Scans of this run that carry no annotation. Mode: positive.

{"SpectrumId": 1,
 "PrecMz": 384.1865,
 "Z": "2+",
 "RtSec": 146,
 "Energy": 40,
 "mz": [70.0656, 74.0605, 84.0811, 101.0711, 110.0712, 129.0657, 129.1007, 136.0594, 166.0624, 251.1493, 282.6430, 311.1559, 320.1575, 320.6597],
 "i": [100, 17, 9, 60, 84, 26, 8, 8, 8, 12, 17, 9, 96, 30]}

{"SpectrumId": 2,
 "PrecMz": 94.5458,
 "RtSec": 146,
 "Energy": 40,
 "mz": [62.0243, 63.0229, 67.0547, 71.0295, 72.0282, 80.0348, 82.0141],
 "i": [44, 6, 5, 100, 19, 4, 7]}

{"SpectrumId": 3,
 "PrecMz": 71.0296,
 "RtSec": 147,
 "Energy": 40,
 "mz": [53.0029, 55.0548, 56.0502, 57.0578, 62.0244, 71.0295],
 "i": [7, 100, 4, 38, 37, 82]}

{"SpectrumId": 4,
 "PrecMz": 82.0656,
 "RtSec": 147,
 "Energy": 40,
 "mz": [55.0548, 56.9654, 62.0243, 71.0295, 80.0349],
 "i": [9, 2, 50, 100, 3]}

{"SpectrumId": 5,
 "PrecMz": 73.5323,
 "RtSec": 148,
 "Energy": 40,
 "mz": [55.0182, 55.0548, 56.0500, 56.0582, 57.0341, 61.0110, 62.0243, 62.5252, 62.9900, 63.0233, 63.0739, 71.0295, 71.5302, 72.0282],
 "i": [3, 69, 10, 7, 7, 14, 37, 5, 4, 4, 2, 100, 20, 10]}

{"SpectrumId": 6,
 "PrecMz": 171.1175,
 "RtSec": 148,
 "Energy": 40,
 "mz": [69.9834, 70.9801, 86.9925, 87.9939, 88.9905, 106.0044, 107.0007, 107.0796, 124.1057, 125.1120, 126.1155, 129.0198, 130.0164, 171.1184],
 "i": [6, 6, 4, 9, 8, 6, 7, 3, 17, 100, 8, 5, 5, 6]}

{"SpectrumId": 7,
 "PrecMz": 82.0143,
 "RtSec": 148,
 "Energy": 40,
 "mz": [55.0548, 56.9653, 62.0243, 71.0295, 80.0347, 82.0141],
 "i": [10, 2, 50, 100, 4, 13]}

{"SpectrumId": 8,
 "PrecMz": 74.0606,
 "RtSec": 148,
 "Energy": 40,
 "mz": [56.0500, 56.0582, 56.9655, 57.0340, 58.0292, 62.0244, 62.5248, 63.0231, 71.0295, 71.5300, 72.0282, 74.0605],
 "i": [3, 1, 2, 6, 2, 16, 3, 3, 42, 7, 5, 100]}

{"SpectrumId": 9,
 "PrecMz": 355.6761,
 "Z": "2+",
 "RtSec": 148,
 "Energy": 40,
 "mz": [70.0657, 73.0472, 84.0804, 86.0962, 91.0576, 110.0713, 136.0616, 141.1025, 161.0943, 268.9772, 285.0078, 303.0489, 320.1572, 320.6557],
 "i": [100, 68, 16, 11, 31, 55, 86, 8, 9, 14, 40, 12, 34, 11]}

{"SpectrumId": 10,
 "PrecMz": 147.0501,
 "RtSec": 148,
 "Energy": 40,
 "mz": [63.0482, 91.0545, 105.0030, 105.0693],
 "i": [55, 100, 68, 64]}

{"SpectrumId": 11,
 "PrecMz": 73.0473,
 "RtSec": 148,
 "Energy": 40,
 "mz": [53.0390, 55.0183, 55.0548, 56.0500, 56.0581, 57.0340, 61.0109, 62.0243, 62.5250, 62.9901, 67.3385, 71.0296, 71.5301, 73.0473],
 "i": [4, 3, 77, 9, 7, 5, 15, 38, 5, 5, 3, 100, 16, 78]}

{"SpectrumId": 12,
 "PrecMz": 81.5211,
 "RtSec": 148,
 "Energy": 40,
 "mz": [53.0391, 56.9655, 62.0243, 71.0295, 79.0546],
 "i": [2, 2, 48, 100, 8]}

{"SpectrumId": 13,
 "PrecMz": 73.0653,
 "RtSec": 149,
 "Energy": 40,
 "mz": [53.0388, 55.0184, 55.0548, 56.0498, 56.0580, 57.0338, 61.0110, 62.0243, 62.5243, 62.9899, 71.0295, 71.5300, 73.0654],
 "i": [3, 4, 69, 7, 8, 4, 15, 35, 3, 5, 100, 14, 31]}

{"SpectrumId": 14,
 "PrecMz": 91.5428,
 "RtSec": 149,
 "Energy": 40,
 "mz": [56.9652, 65.0390, 66.0216, 68.0502, 71.0294, 72.9376, 73.0472, 74.0470, 82.0139, 84.0125],
 "i": [8, 24, 6, 3, 14, 17, 100, 6, 13, 4]}

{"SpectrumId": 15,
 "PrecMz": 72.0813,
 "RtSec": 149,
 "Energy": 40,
 "mz": [53.0392, 55.0183, 55.0548, 57.0578, 58.0416, 61.0110, 62.9902, 72.0812],
 "i": [4, 4, 100, 16, 2, 10, 3, 69]}

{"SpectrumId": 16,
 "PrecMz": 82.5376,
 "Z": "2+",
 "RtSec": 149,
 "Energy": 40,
 "mz": [55.0547, 62.0243, 62.5249, 63.0229, 71.0295, 71.5302, 72.0282, 80.0347, 100.0245],
 "i": [13, 42, 8, 5, 100, 18, 14, 4, 12]}

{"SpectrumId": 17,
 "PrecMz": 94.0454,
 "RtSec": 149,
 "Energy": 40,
 "mz": [62.0243, 63.0230, 67.0545, 71.0295, 72.0282, 80.0345, 82.0141],
 "i": [42, 5, 4, 100, 13, 4, 8]}

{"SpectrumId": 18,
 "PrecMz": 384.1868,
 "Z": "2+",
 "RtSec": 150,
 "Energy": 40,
 "mz": [70.0655, 101.0708, 110.0715, 129.0653, 136.0602, 162.0776, 188.0569, 192.0509, 206.0668, 234.0628, 252.0721, 253.0763, 320.1575, 320.6602],
 "i": [27, 10, 18, 5, 13, 20, 7, 11, 7, 9, 100, 9, 22, 7]}

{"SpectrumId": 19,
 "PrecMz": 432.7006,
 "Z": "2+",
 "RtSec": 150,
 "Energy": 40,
 "mz": [70.0297, 70.0656, 86.0973, 87.0561, 88.0396, 115.0873, 120.0805, 133.0609, 143.0458, 185.0553, 195.0402, 230.0756, 318.1676, 488.2621],
 "i": [31, 80, 23, 26, 100, 20, 72, 72, 23, 46, 20, 66, 30, 40]}

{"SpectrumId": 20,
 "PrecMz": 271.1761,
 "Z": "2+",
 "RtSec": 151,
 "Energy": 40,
 "mz": [69.0703, 70.0658, 72.0809, 86.0970, 87.0444, 110.0711, 115.0853, 116.0704, 129.1023, 152.0721, 185.1653, 227.1755, 329.1926, 428.2507],
 "i": [14, 63, 29, 100, 14, 12, 9, 25, 16, 11, 12, 20, 28, 16]}

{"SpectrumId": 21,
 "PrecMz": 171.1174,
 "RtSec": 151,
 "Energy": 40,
 "mz": [69.9834, 70.9801, 86.9927, 87.9939, 88.9902, 106.0042, 107.0007, 107.0789, 124.1056, 125.1120, 126.1152, 129.0200, 130.0169, 171.1179],
 "i": [7, 7, 5, 11, 9, 9, 7, 3, 15, 100, 8, 6, 6, 6]}

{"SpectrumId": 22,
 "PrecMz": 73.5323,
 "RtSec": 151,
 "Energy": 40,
 "mz": [53.0390, 55.0183, 55.0548, 56.0500, 56.0580, 57.0338, 61.0110, 62.0244, 62.5249, 62.9902, 63.0229, 71.0295, 71.5301, 72.0282],
 "i": [3, 4, 58, 10, 6, 5, 17, 41, 5, 5, 4, 100, 13, 14]}

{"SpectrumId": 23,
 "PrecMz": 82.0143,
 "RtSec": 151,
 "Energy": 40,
 "mz": [55.0548, 56.9655, 62.0243, 71.0295, 80.0347, 82.0141],
 "i": [12, 2, 46, 100, 4, 12]}

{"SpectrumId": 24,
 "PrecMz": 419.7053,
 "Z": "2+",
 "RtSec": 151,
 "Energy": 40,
 "mz": [70.0656, 86.0966, 101.0712, 110.0713, 129.0660, 155.0808, 183.1495, 200.1019, 251.1515, 320.1560, 320.6590, 355.6770, 429.1681, 639.3000],
 "i": [74, 14, 22, 100, 57, 26, 9, 20, 10, 47, 14, 14, 11, 14]}

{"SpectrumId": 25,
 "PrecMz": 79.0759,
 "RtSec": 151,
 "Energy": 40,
 "mz": [51.0237, 53.0025, 53.0391, 56.9653, 60.9870, 61.0113, 63.9983, 64.9529, 72.9484, 77.0388],
 "i": [10, 17, 100, 28, 14, 16, 34, 8, 6, 9]}

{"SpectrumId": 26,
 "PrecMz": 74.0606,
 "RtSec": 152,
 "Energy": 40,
 "mz": [56.0500, 56.0583, 56.9656, 57.0340, 58.0291, 62.0244, 62.5251, 63.0232, 71.0296, 71.5301, 72.0285, 74.0605],
 "i": [5, 1, 2, 5, 2, 19, 3, 2, 41, 7, 6, 100]}

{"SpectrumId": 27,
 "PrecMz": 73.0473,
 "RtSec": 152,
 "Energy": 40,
 "mz": [55.0187, 55.0548, 56.0501, 56.0581, 57.0339, 58.0419, 61.0108, 62.0244, 62.5248, 62.9902, 71.0295, 71.5301, 73.0472],
 "i": [2, 59, 6, 5, 4, 3, 18, 35, 4, 4, 100, 13, 69]}

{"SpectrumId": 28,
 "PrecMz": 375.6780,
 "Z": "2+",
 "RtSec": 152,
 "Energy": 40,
 "mz": [70.0657, 72.0812, 76.0396, 84.0809, 86.0971, 88.0396, 120.0809, 130.0653, 132.0808, 133.0601, 235.1079, 323.6731, 324.1757, 488.2574],
 "i": [42, 14, 14, 10, 19, 15, 100, 11, 17, 13, 47, 57, 20, 15]}

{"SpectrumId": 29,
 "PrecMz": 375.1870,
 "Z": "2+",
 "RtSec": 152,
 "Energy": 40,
 "mz": [70.0656, 72.0812, 76.0396, 84.0811, 86.0968, 88.0394, 120.0807, 132.0801, 133.0597, 235.1075, 323.6748, 324.1750, 328.6688, 488.2609],
 "i": [37, 11, 11, 12, 18, 12, 100, 15, 13, 43, 77, 16, 10, 21]}

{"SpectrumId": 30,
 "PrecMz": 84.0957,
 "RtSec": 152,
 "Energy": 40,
 "mz": [53.0027, 55.0547, 56.0502, 56.0580, 56.9653, 63.0231, 67.0544, 71.0296, 72.0283, 79.0354, 81.0333],
 "i": [5, 3, 11, 5, 3, 39, 4, 3, 100, 3, 3]}

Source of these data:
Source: Homo sapiens
Mass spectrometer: Thermo Q Exactive HF-X Orbitrap
Study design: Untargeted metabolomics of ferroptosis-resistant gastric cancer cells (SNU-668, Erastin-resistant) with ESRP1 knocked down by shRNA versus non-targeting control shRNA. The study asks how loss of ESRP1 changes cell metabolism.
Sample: method: positive ion mode; strain: SNU-668 Erastin-resistant; genotype: non-targeting control shRNA; material: gastric cancer cells; chromatography: Reversed phase; ACQUITY UPLC HSS T3 (100 x 2.1 mm, 1.8 µm)
Dataset: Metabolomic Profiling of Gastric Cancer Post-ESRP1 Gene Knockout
